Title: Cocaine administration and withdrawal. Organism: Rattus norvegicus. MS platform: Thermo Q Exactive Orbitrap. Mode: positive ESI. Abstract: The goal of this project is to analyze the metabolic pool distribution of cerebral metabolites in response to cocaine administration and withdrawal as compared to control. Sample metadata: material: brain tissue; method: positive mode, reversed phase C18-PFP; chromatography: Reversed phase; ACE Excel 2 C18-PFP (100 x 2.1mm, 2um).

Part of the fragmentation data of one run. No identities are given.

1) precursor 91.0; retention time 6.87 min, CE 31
73.1 100
59.1 2
62.3 2
57.0 2
63.1 2
75.1 1
91.0 1
61.1 1

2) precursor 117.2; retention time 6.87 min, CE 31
70.1 100
59.1 80
99.1 34
85.0 20
71.1 15
75.1 12
89.1 12
100.1 9
58.4 7
98.2 6
73.0 6
69.3 6
72.1 5
84.3 5
74.2 4
88.2 3
87.1 2
57.2 2
61.2 1
97.1 1
85.7 1

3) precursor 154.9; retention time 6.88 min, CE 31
137.0 100
123.0 67
136.0 48
109.2 36
93.1 23
127.1 18
110.2 14
95.2 14
113.2 8
108.1 6
111.1 5
126.0 5
99.2 5
112.2 4
97.1 4
138.1 4
81.1 3
140.9 3
119.1 2
85.1 2
94.2 2
96.1 1
71.1 1
125.1 1
117.0 1
118.1 1

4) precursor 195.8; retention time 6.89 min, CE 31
164.0 100
163.1 18
178.0 14
177.1 10
167.1 7
152.0 5
149.3 4
179.0 3
151.1 2
150.2 2
180.3 2
181.7 2
162.3 2
133.1 2
89.1 2
168.1 2
153.0 1
139.2 1

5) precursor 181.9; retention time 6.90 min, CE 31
134.2 100
133.2 49
135.1 46
164.1 28
149.0 28
163.2 15
136.1 7
162.0 4
153.1 3
150.0 3
140.1 3
123.2 2
121.2 2
161.0 2
154.0 2
165.1 2
105.1 2
122.5 1
139.0 1
137.1 1
125.2 1

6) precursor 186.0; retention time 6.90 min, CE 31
170.0 100
167.1 71
169.0 45
110.1 40
139.1 21
142.9 21
168.1 21
157.1 17
120.1 13
95.1 11
123.2 9
104.1 9
151.1 8
141.1 7
77.0 7
149.1 7
140.0 6
144.1 5
125.1 5
146.0 5
153.0 4
111.1 4
158.1 4
138.2 4
129.1 3
114.9 3
100.2 3
126.1 3

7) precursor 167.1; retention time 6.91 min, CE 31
149.0 100
120.1 39
121.2 39
139.2 35
135.0 32
123.0 17
148.1 17
138.2 15
125.2 13
107.1 11
150.1 10
105.0 8
134.0 7
109.2 6
131.0 5
124.1 5
136.1 5
95.1 4
111.1 3
81.2 3
93.3 3
122.1 3
137.1 3
119.1 2
132.0 2
97.2 2
129.8 2
151.1 2

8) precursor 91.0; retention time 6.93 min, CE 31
73.1 100
72.1 5
79.0 2
63.2 1
59.2 1
62.0 1

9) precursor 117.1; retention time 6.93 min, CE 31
70.1 100
59.1 94
99.0 31
85.1 17
71.1 11
75.2 8
89.1 8
98.1 7
100.1 6
84.2 5
88.1 5
72.2 5
58.3 5
73.1 4
74.2 4
87.1 3
57.1 2
56.1 2
97.2 1

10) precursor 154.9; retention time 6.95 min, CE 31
137.1 100
135.9 60
109.1 39
93.1 25
123.1 24
95.1 13
127.1 13
110.1 10
113.1 8
111.2 5
97.1 5
138.1 5
108.2 5
112.1 4
126.0 4
99.2 4
85.1 3
81.1 3
83.1 3
96.2 3
125.3 2
71.1 2
119.1 2
141.0 2
122.2 1
107.2 1
94.2 1
118.0 1

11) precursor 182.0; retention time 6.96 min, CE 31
134.1 100
133.1 51
164.0 47
135.1 43
163.2 19
149.0 9
136.2 6
162.0 4
105.1 4
140.1 3
165.0 3
139.1 2
123.1 2
153.1 2
121.2 2
161.1 2
150.0 2
154.2 1
151.1 1
137.1 1

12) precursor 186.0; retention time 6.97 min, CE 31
170.0 100
167.1 64
169.1 56
110.1 34
168.2 22
143.0 19
139.1 17
120.1 14
157.1 13
104.1 11
95.1 11
123.1 9
77.2 7
151.2 7
146.0 7
140.1 7
141.0 6
144.1 6
125.0 5
149.1 5
111.2 5
142.3 4
115.0 4
138.2 4
153.1 4
100.1 4
97.1 3
158.1 3

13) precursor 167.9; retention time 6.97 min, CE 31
150.0 100
149.1 59
121.1 26
139.1 18
140.2 16
151.2 15
123.1 14
125.2 10
122.1 8
135.1 6
107.1 6
105.2 4
97.1 4
111.1 3
109.3 3
126.1 3
95.1 3
124.1 2
132.1 2
81.1 2
141.2 2
108.1 2
136.1 2
138.3 2
93.1 2
83.1 1
131.1 1
120.1 1

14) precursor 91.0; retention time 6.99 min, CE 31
73.1 100
72.2 10
62.3 2
75.0 1

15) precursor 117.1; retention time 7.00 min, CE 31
70.1 100
59.1 66
99.0 26
85.2 13
71.1 11
89.1 9
75.1 8
73.0 6
98.1 5
72.1 5
100.1 5
88.1 4
58.2 3
84.1 3
74.2 3
87.1 2
57.1 1

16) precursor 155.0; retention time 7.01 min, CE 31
137.0 100
135.9 55
109.1 35
93.1 20
110.1 13
123.1 12
95.1 12
127.1 10
111.1 7
113.1 6
126.0 4
138.0 4
108.2 4
97.1 4
119.2 4
112.0 4
81.2 4
99.1 3
71.1 3
122.2 3
96.1 3
83.2 2
118.2 2
67.1 2
69.2 2
85.2 2
98.3 1
117.1 1

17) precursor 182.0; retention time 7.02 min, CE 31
134.1 100
164.0 62
133.2 51
135.1 46
163.3 18
136.1 6
149.0 4
162.0 4
165.1 3
153.1 3
140.1 2
105.2 2
139.3 2
154.2 2
150.1 1
123.1 1
161.0 1
148.3 1
121.2 1

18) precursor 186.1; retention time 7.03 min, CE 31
170.0 100
167.1 69
169.1 61
110.1 38
168.2 29
142.9 23
139.1 22
157.1 15
120.0 13
123.2 12
151.2 10
104.1 8
95.1 8
77.1 8
140.2 7
146.0 7
149.1 6
153.2 6
111.2 6
141.0 5
144.0 5
158.2 4
138.2 4
125.1 4
97.2 4
100.2 3
126.2 3
109.5 3

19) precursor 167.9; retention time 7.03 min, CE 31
150.0 100
149.0 51
139.1 33
121.2 21
140.1 19
123.1 15
151.2 14
125.1 12
122.1 10
107.2 8
105.1 6
135.0 6
126.2 4
109.1 3
97.1 3
120.5 3
141.0 3
93.1 3
111.2 3
108.4 2
131.1 2
95.2 2
136.1 2
124.1 1
132.1 1
81.1 1
130.0 1
112.2 1

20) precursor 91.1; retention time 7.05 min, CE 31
73.1 100
75.1 3
59.1 1
62.3 1
63.2 1

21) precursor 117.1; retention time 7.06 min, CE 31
70.1 100
59.2 44
99.1 30
75.2 9
71.1 8
85.1 7
72.2 7
73.1 7
89.1 7
84.1 5
98.1 5
88.0 4
100.0 4
58.2 4
74.2 3
87.1 2
57.2 2
56.1 1
55.2 1

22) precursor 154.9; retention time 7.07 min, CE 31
137.0 100
136.0 83
109.1 41
93.1 19
95.2 12
127.1 12
110.1 12
126.0 8
113.2 7
111.1 7
108.1 5
97.2 5
99.0 4
123.0 4
119.2 4
112.3 3
138.0 3
81.1 3
85.1 3
94.2 2
96.1 2
122.1 2
71.2 2
118.1 1
83.2 1
67.1 1

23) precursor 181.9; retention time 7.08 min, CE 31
134.1 100
164.0 78
133.1 46
135.1 41
163.3 21
136.2 6
149.2 3
162.1 3
140.0 3
165.1 2
153.1 2
123.2 2
160.9 2
154.0 2
139.0 2

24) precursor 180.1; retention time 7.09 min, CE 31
163.1 100
133.1 84
162.0 81
134.1 73
151.0 59
161.1 26
135.2 20
132.4 13
147.0 11
152.1 10
105.0 7
148.0 7
123.1 5
137.1 5
153.1 5
121.2 3
180.1 3
119.2 3
144.9 3
150.0 2
159.9 2
136.1 2
95.2 2
138.2 2
165.1 2
149.0 2
164.1 2
124.1 2

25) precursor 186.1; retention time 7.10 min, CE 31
170.0 100
167.1 71
169.1 66
110.0 38
168.2 31
142.9 22
139.1 20
157.2 16
120.1 14
95.0 12
123.2 11
104.2 9
146.1 9
140.0 8
141.0 8
77.1 7
149.1 6
151.1 6
125.1 6
111.2 5
144.1 5
138.1 4
153.1 4
158.1 4
100.1 4
115.1 3
97.1 3
150.3 3

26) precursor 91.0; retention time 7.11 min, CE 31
73.1 100
72.1 41
63.1 3
62.1 3
75.0 3
58.8 2

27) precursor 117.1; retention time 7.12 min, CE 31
70.1 100
59.1 78
99.1 34
71.1 8
75.1 8
89.1 7
85.1 7
98.0 6
72.1 5
84.1 5
100.0 5
73.1 5
88.1 4
87.0 4
58.3 3
74.1 3
57.2 3
56.2 1
61.2 1

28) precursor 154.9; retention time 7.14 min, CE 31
137.0 100
135.9 87
109.2 36
93.2 25
110.1 15
95.2 14
127.1 10
111.1 8
126.2 7
113.2 7
97.2 5
108.2 5
123.1 4
99.3 4
138.0 4
119.2 3
71.1 3
94.2 3
81.2 3
83.2 2
112.2 2
85.2 2
96.1 2
98.6 2
122.0 2
125.3 1

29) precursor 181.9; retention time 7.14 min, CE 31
134.1 100
164.0 83
133.1 47
135.1 39
163.2 16
136.1 6
162.0 3
153.1 3
140.1 2
165.1 2
149.0 2
154.1 2
105.1 2
161.1 2
123.2 2
138.9 2
145.2 1
150.1 1
121.1 1
107.2 1

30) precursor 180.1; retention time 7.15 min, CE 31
163.2 100
133.1 79
162.0 75
134.1 72
151.0 48
161.0 23
135.2 21
152.0 12
146.9 9
105.1 7
123.2 5
132.1 5
137.1 4
165.1 4
148.1 4
150.3 3
145.2 3
149.0 2
180.1 2
121.2 2
117.2 2
120.1 2
95.2 2
144.5 1
125.1 1
153.0 1
109.2 1
119.1 1

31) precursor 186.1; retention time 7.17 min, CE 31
170.0 100
167.1 75
169.1 63
110.1 38
168.3 37
142.9 24
139.1 19
157.1 17
120.1 13
95.1 12
123.1 11
104.1 10
151.2 9
77.1 9
141.1 7
146.1 7
125.0 6
111.2 6
144.0 5
153.0 5
138.3 5
97.1 5
140.1 5
149.2 4
115.1 3
158.2 3
109.4 3
100.1 2

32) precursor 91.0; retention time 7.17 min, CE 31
73.1 100
72.1 10
61.8 3
75.3 2
63.2 1

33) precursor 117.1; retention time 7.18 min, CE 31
70.1 100
59.1 81
99.1 23
71.2 8
75.1 8
89.0 6
85.0 6
100.0 5
72.2 4
88.1 4
73.1 4
98.1 4
84.0 4
87.1 3
74.1 3
56.1 2

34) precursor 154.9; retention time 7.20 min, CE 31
137.1 100
136.0 71
109.1 33
93.1 23
110.1 13
127.1 11
95.3 10
126.1 8
113.2 7
111.2 5
119.2 5
138.2 5
81.1 5
97.2 4
94.6 4
99.2 4
112.1 3
96.3 3
123.1 3
108.1 3
85.0 3
83.1 2
71.2 2
125.1 2
107.3 1
86.2 1
118.2 1
117.4 1

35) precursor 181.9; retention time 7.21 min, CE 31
134.1 100
163.9 69
133.1 46
135.1 38
163.2 18
136.1 6
140.2 3
162.0 3
153.0 2
165.1 2
154.0 2
160.9 2
123.1 1
149.0 1
121.2 1
139.1 1
137.1 1

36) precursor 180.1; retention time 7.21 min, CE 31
163.1 100
162.0 92
133.1 83
134.1 70
151.0 67
161.0 34
135.1 21
152.1 12
132.3 11
147.0 10
105.0 8
137.2 5
123.1 5
153.1 4
121.2 3
165.1 3
119.2 2
148.0 2
145.1 2
149.0 2
99.2 2
179.9 2
136.2 2
120.1 2
89.2 1
124.0 1
144.3 1
138.3 1

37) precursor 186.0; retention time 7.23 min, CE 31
170.0 100
167.1 71
169.0 49
110.1 37
168.2 27
143.0 19
139.1 19
157.0 14
120.0 11
104.2 10
95.1 10
123.2 9
151.2 8
140.1 8
77.1 7
141.1 6
158.2 6
111.2 6
149.2 6
146.0 5
125.2 5
97.1 4
153.2 4
144.1 4
126.1 3
138.2 3
109.5 3
115.0 3

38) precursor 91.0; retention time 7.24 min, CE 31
73.2 100
72.0 10
91.2 2
62.1 2
75.0 2
63.3 2

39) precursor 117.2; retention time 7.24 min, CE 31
59.1 100
70.1 88
99.1 29
71.2 9
89.1 8
75.2 8
85.1 6
98.0 5
100.1 5
72.3 4
88.1 4
73.1 4
74.1 4
87.1 3
84.2 3
58.2 2
57.3 2
56.2 2
86.2 1

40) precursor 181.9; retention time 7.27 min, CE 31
163.8 100
134.1 94
133.1 42
135.1 37
136.1 5
162.2 4
153.1 3
161.1 3
149.1 2
140.2 2
165.0 2
123.1 2
154.1 2
137.2 1
105.1 1
139.1 1

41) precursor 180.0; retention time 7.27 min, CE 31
163.1 100
162.0 73
133.1 70
151.0 49
134.1 49
161.0 31
135.2 17
146.9 12
132.4 11
152.1 11
105.1 8
165.1 5
123.2 4
148.0 4
145.0 3
121.2 3
137.1 3
136.3 3
119.2 3
153.2 3
163.9 2
109.2 2
150.0 2
125.1 2
124.1 2
166.2 1
138.2 1
97.2 1

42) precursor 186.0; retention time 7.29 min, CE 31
170.0 100
167.1 67
169.1 44
110.1 32
168.2 23
139.2 21
143.0 19
157.0 11
120.0 11
104.1 10
123.1 8
95.1 8
151.0 7
141.0 6
149.1 6
77.1 6
140.1 6
146.0 6
153.1 6
111.2 5
144.1 5
138.1 4
158.2 4
100.2 3
115.0 3
125.0 3
142.3 3
97.1 3

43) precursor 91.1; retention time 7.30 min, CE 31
73.2 100
74.1 1
62.8 1

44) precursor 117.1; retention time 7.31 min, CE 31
70.1 100
59.1 63
99.1 26
75.1 8
71.1 7
98.1 7
89.2 6
85.1 4
100.2 4
88.1 4
73.1 4
72.1 4
74.1 4
84.2 4
58.2 3
87.1 2
56.1 1

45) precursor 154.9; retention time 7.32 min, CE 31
137.1 100
136.0 80
109.1 41
93.2 21
110.2 14
95.2 12
127.1 10
113.2 7
97.2 6
112.2 5
126.2 5
107.9 5
119.1 5
111.2 4
99.2 4
81.2 4
123.1 3
83.0 3
138.1 3
85.1 3
96.2 2
122.5 2
125.2 2
128.2 1
71.3 1
118.2 1

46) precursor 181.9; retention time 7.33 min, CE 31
134.1 100
164.0 74
133.1 56
135.1 47
163.3 20
136.1 7
165.1 4
162.1 4
153.1 3
149.1 2
140.1 2
105.1 2
161.0 2
139.1 2
121.1 2
154.1 1
123.2 1
150.1 1
125.2 1
107.2 1

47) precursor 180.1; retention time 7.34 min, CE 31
163.2 100
161.9 73
133.1 66
134.1 65
151.1 46
161.0 23
135.1 17
147.0 15
152.2 12
132.1 7
105.1 6
137.1 6
123.1 5
148.0 5
165.1 4
145.0 4
150.1 3
180.1 3
120.3 2
149.0 2
136.2 2
153.1 2
146.2 1
121.1 1
139.2 1
119.1 1
143.9 1

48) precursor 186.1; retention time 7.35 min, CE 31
170.0 100
167.1 75
169.0 62
110.1 37
168.2 30
143.0 21
139.1 19
157.1 16
120.0 14
104.1 11
95.1 10
123.1 10
151.1 9
140.1 8
145.9 6
111.2 6
138.3 6
77.1 6
149.0 5
158.1 5
141.0 5
144.0 4
125.1 4
153.0 4
115.1 4
97.1 3
150.2 3
126.1 3

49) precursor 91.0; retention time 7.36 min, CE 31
73.1 100
72.2 12
62.3 2
65.1 2
75.1 2
63.2 1

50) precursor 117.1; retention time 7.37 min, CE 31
70.1 100
59.1 79
99.1 31
71.2 13
75.1 9
89.2 8
85.1 7
98.2 7
100.1 6
72.2 5
73.1 4
84.1 4
74.2 4
88.1 4
87.1 2
86.2 2
57.2 1
97.2 1

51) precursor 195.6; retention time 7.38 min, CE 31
177.0 100
178.0 85
162.9 73
167.1 63
152.0 58
164.0 47
149.1 36
151.0 32
180.2 21
133.2 17
179.1 13
168.0 12
150.1 12
89.1 11
169.9 9
139.1 9
153.2 8
97.0 8
154.0 8
134.2 7
135.1 7
137.1 7
121.1 5
164.9 5
107.2 4
81.2 4
132.6 4
105.2 4
